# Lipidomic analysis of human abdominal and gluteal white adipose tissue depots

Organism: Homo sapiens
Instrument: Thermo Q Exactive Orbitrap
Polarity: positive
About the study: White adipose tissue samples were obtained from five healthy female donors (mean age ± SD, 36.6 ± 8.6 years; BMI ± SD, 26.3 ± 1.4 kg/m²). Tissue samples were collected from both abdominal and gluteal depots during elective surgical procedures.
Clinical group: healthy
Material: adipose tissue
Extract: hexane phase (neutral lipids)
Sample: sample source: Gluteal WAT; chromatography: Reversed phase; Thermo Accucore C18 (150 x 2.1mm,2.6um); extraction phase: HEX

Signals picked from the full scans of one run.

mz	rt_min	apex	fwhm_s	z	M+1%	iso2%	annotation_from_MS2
810.792	23.53	7.9e6	13	1	58	15
937.819	23.57	4.9e7	18	1	64	23
932.769	23.57	4.4e6	18	1	60	22
932.791	23.57	4.4e6	18	1	73	-
1005.809	23.57	3.3e6	18	1	66	30
932.867	23.61	6.8e8	18	1	64	23	TG 56:2, C59H110O6 [M+NH4]+
953.794	23.61	5.0e6	21	1	67	29
633.583	23.61	1.9e6	21	1	45	-	C41H77O4+
868.826	23.66	6.8e6	16	-	-	-
888.841	23.70	1.1e7	13	1	56	-
972.896	23.74	1.1e7	13	1	73	-	TG 59:3, C62H114O6 [M+NH4]+
916.872	23.74	3.9e6	13	1	65	-
942.886	23.74	2.5e6	16	1	62	-
998.912	23.74	2.2e6	13	1	66	-	TG 61:4, C64H116O6 [M+NH4]+
906.946	23.83	5.6e6	16	1	68	21
906.926	23.83	4.3e6	16	1	62	-
906.730	23.83	2.0e6	19	1	78	-
906.851	23.88	9.6e8	16	1	63	21	TG 54:1, C57H108O6 [M+NH4]+
911.805	23.88	5.5e7	24	1	65	21
605.552	23.88	5.8e6	16	1	47	-	C39H74O5 [M+H-H2O]+
927.778	23.88	5.0e6	24	1	68	26	C57H108KO6+
979.792	23.88	4.6e6	16	1	73	25
607.568	23.92	2.1e6	29	1	48	12
862.824	23.97	6.5e6	13	1	59	-
890.856	24.06	1.5e7	13	1	60	18
951.836	24.06	3.7e6	16	1	62	21
895.811	24.06	2.5e6	13	1	61	19
946.881	24.10	3.1e7	19	1	66	24	TG 57:2, C60H112O6 [M+NH4]+
880.835	24.14	2.9e8	13	1	61	20	TG 52:0, C55H106O6 [M+NH4]+
986.913	24.14	7.8e7	16	1	69	26	TG 60:3, C63H116O6 [M+NH4]+
885.790	24.14	3.2e7	13	1	58	18	C55H106O6 [M+Na]+
918.848	24.14	5.2e6	19	1	61	-	TG 55:2, C58H108O6 [M+NH4]+
901.763	24.14	3.1e6	16	1	63	23
579.536	24.14	2.8e6	13	1	41	-
991.868	24.19	8.9e6	21	1	70	26	C63H116NaO6+
1012.928	24.19	8.1e6	19	1	72	39	TG 62:4, C65H118O6 [M+NH4]+
894.850	24.23	1.7e7	16	1	63	20	TG 53:0, C56H108O6 [M+NH4]+
864.840	24.28	1.4e7	13	1	62	18
869.796	24.28	3.6e6	16	1	62	18
899.805	24.28	2.6e6	16	-	-	-
942.887	24.28	2.4e6	19	1	72	-	C61H116NO5+
920.866	24.32	4.6e7	16	1	63	22	TG 55:1, C58H110O6 [M+NH4]+
925.821	24.32	7.8e6	13	1	66	23
892.833	24.36	6.6e6	16	1	63	-	TG 53:1, C56H106O6 [M+NH4]+
960.897	24.50	1.6e8	19	1	66	24	TG 58:2, C61H114O6 [M+NH4]+
965.851	24.50	2.9e7	19	1	67	24	C61H114O6 [M+Na]+
981.824	24.50	3.9e6	16	1	61	28
838.823	24.54	4.4e6	13	1	58	17	C53H108NO5+
944.902	24.59	5.0e6	16	1	68	17
1000.926	24.59	4.9e6	19	1	70	28	TG 61:3, C64H118O6 [M+NH4]+
916.871	24.63	2.7e6	21	1	66	-
934.882	24.76	1.6e8	16	1	65	22
939.837	24.76	3.0e7	19	1	65	22
955.810	24.76	3.9e6	19	1	63	27
974.912	24.94	1.4e7	16	1	69	25	TG 59:2, C62H116O6 [M+NH4]+
979.868	24.94	4.3e6	14	1	68	23
1014.944	24.99	1.3e7	16	1	72	27	TG 62:3, C65H120O6 [M+NH4]+
918.887	24.99	4.4e6	27	1	65	19
923.842	24.99	2.1e6	19	1	66	21
1019.899	25.04	3.7e6	16	1	73	27
881.759	25.04	2.4e6	379	1	57	-	C55H102O6 [M+Na]+
908.866	25.13	5.5e7	16	1	63	21	TG 54:0, C57H110O6 [M+NH4]+
913.820	25.13	1.6e7	16	1	61	21	C57H110NaO6+
929.795	25.13	2.0e6	16	1	61	23	C57H110KO6+
922.881	25.17	2.0e6	41	1	69	22	TG 55:0, C58H112O6 [M+NH4]+
948.896	25.22	1.1e7	16	1	68	24	TG 57:1, C60H114O6 [M+NH4]+
953.852	25.22	3.6e6	16	1	69	23
892.871	25.22	3.2e6	16	1	64	19
988.928	25.40	6.0e7	16	1	70	26	TG 60:2, C63H118O6 [M+NH4]+
993.883	25.40	1.7e7	16	1	69	25	C63H118O6 [M+Na]+
1009.857	25.40	2.4e6	16	1	67	25
972.934	25.44	2.5e6	14	1	68	17
962.913	25.63	4.3e7	16	1	68	23	TG 58:1, C61H116O6 [M+NH4]+
967.868	25.63	1.4e7	16	1	67	24	C61H116NaO6+
983.842	25.63	1.9e6	16	1	69	27
1002.945	25.81	5.2e6	16	1	72	27	TG 61:2, C64H120O6 [M+NH4]+
1007.900	25.81	1.9e6	16	1	75	29
946.919	25.85	2.8e6	27	1	67	23
936.898	26.04	5.2e6	25	1	68	23
976.929	26.04	4.2e6	17	1	72	27	TG 59:1, C62H118O6 [M+NH4]+
941.854	26.04	2.1e6	22	1	63	24
1016.961	26.17	1.1e7	14	1	73	26	TG 62:2, C65H122O6 [M+NH4]+
1021.916	26.17	4.3e6	16	1	73	28	C65H122NaO6+
990.945	26.40	1.1e7	13	1	70	25	TG 60:1, C63H120O6 [M+NH4]+
995.900	26.40	4.4e6	16	1	67	25	C63H120NaO6+
1044.992	26.86	2.3e6	11	1	74	26	C67H130NO6+
1018.976	27.04	3.0e6	13	1	75	26	TG 62:1, C65H124O6 [M+NH4]+
391.285	27.40	8.7e6	517	1	27	-
413.267	32.27	8.4e6	450	-	-	-
414.271	32.45	2.2e6	447	-	-	-
301.142	32.45	2.1e6	466	-	-	-
430.915	32.63	2.3e7	11	1	7	3
362.927	32.63	1.6e7	11	1	6	2
498.902	32.63	1.6e7	11	1	7	3
566.890	32.63	1.2e7	11	1	9	4
634.877	32.63	1.0e7	11	1	11	-
702.865	32.63	8.6e6	11	1	11	-
770.852	32.63	7.0e6	11	1	13	-
838.840	32.63	5.9e6	11	1	12	-
906.827	32.63	4.2e6	11	1	16	-
294.939	32.63	3.2e6	11	-	-	-
974.815	32.63	3.0e6	11	1	16	-
1042.802	32.63	2.2e6	11	-	-	-
